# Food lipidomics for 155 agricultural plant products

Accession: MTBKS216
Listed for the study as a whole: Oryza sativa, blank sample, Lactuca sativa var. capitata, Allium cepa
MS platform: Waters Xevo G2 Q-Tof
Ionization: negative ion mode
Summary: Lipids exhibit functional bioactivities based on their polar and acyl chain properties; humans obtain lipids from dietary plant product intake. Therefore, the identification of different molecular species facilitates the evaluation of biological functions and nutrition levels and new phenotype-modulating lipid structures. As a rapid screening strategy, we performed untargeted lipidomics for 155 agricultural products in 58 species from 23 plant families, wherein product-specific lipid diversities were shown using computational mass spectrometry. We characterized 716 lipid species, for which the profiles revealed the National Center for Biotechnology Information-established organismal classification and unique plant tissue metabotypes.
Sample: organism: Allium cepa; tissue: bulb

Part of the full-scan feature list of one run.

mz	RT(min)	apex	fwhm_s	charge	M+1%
695.4698	7.74	6.2e2	2	-	-
320.7191	7.74	3.3e2	3	-	-
195.8099	7.75	6.0e2	9	-	-
106.0405	7.75	2.3e2	2	-	-
144.8837	7.75	4.4e2	1	-	-
159.9708	7.75	3.1e2	2	-	-
187.9425	7.75	2.4e2	2	-	-
125.0358	7.75	2.0e2	1	-	-
142.8823	7.75	3.6e2	5	-	-
855.4863	7.75	2.1e2	2	-	-
755.4348	7.75	2.0e2	2	-	-
288.7545	7.76	2.5e2	1	-	-
562.5696	7.77	4.5e2	2	-	-
695.4554	7.77	4.2e2	5	1	50
1095.9163	7.77	4.2e2	2	-	-
1190.8613	7.77	4.2e2	3	-	-
853.4966	7.77	3.5e2	4	-	-
1192.8461	7.77	2.7e2	2	-	-
101.9342	7.78	2.5e2	1	-	-
862.6687	7.78	3.7e2	2	-	-
769.4261	7.78	2.1e2	2	-	-
221.8417	7.78	2.5e2	4	-	-
159.9773	7.78	2.1e2	4	-	-
615.4985	7.79	4.0e2	3	-	-
137.0094	7.79	3.4e2	1	-	-
732.4615	7.79	2.8e2	4	-	-
226.8992	7.79	2.1e2	2	-	-
1177.8727	7.79	1.8e2	2	-	-
694.4492	7.80	5.2e2	3	-	-
767.4150	7.80	3.6e2	1	-	-
863.6859	7.80	2.7e2	3	-	-
1152.8379	7.81	3.0e2	3	-	-
697.4801	7.81	4.7e2	3	-	-
106.0429	7.81	2.8e2	5	-	-
320.7154	7.82	3.3e2	3	-	-
696.4624	7.82	1.8e2	2	-	-
144.8784	7.82	5.5e2	2	-	-
219.8477	7.82	3.0e2	2	-	-
1191.8561	7.82	2.6e2	2	-	-
1095.9105	7.82	2.6e2	2	-	-
123.0569	7.83	3.4e2	2	-	-
201.9609	7.83	2.5e2	4	-	-
139.0087	7.83	4.1e2	2	-	-
1190.8696	7.83	2.2e2	2	-	-
144.8850	7.83	3.7e2	2	-	-
791.4218	7.83	2.0e2	2	-	-
134.0391	7.84	2.1e2	5	-	-
146.9668	7.85	2.2e2	3	-	-
101.9331	7.85	1.8e2	4	-	-
112.9995	7.86	3.8e2	3	-	-
791.3797	7.86	2.0e2	3	-	-
695.4635	7.86	5.3e2	5	-	-
324.7088	7.86	4.7e2	2	-	-
191.8563	7.87	3.7e2	3	-	-
255.8226	7.87	2.2e2	2	-	-
767.4114	7.88	4.2e2	2	-	-
769.3627	7.88	1.8e2	3	-	-
693.4545	7.88	6.0e2	3	-	-
162.8395	7.88	3.7e2	2	-	-
754.4311	7.88	3.1e2	1	-	-
692.4347	7.88	3.7e2	2	-	-
157.9343	7.88	2.3e2	1	-	-
756.4368	7.88	1.9e2	3	-	-
672.4709	7.89	5.1e2	8	-	-
769.4331	7.89	2.3e2	2	-	-
1216.8585	7.90	2.2e2	4	-	-
106.0453	7.90	2.1e2	2	-	-
791.4148	7.90	2.1e2	2	1	76
767.4302	7.90	3.2e2	2	-	-
142.8821	7.90	3.0e2	3	-	-
159.9780	7.90	2.2e2	2	-	-
1121.9078	7.90	2.4e2	5	-	-
130.0401	7.91	2.0e2	2	-	-
737.4389	7.91	1.8e2	4	-	-
201.9583	7.91	2.0e2	3	-	-
124.0512	7.91	1.8e2	2	-	-
123.0582	7.92	2.9e2	4	-	-
221.8393	7.94	4.6e2	2	-	-
673.4830	7.94	3.8e2	1	-	-
320.7146	7.94	3.1e2	1	-	-
160.8437	7.94	1.8e2	1	-	-
692.4413	7.94	5.3e2	1	-	-
199.8101	7.94	3.0e2	2	-	-
231.9350	7.94	2.5e2	2	-	-
101.9346	7.95	2.2e2	3	-	-
106.0410	7.95	2.9e2	4	-	-
1216.8936	7.95	2.0e2	3	-	-
971.7846	7.96	3.6e2	2	-	-
136.0504	7.96	2.4e2	4	-	-
695.4628	7.96	6.4e2	4	-	-
195.8122	7.97	4.4e2	7	-	-
110.0407	7.97	2.0e2	2	-	-
754.4199	7.98	3.9e2	1	-	-
972.7853	7.98	3.0e2	2	-	-
130.0413	7.98	2.1e2	5	-	-
221.8448	7.98	3.3e2	2	-	-
694.4627	7.99	5.5e2	2	-	-
1106.9089	7.99	2.6e2	6	-	-
673.4718	7.99	2.3e2	3	-	-
754.4293	8.00	5.2e2	3	-	-
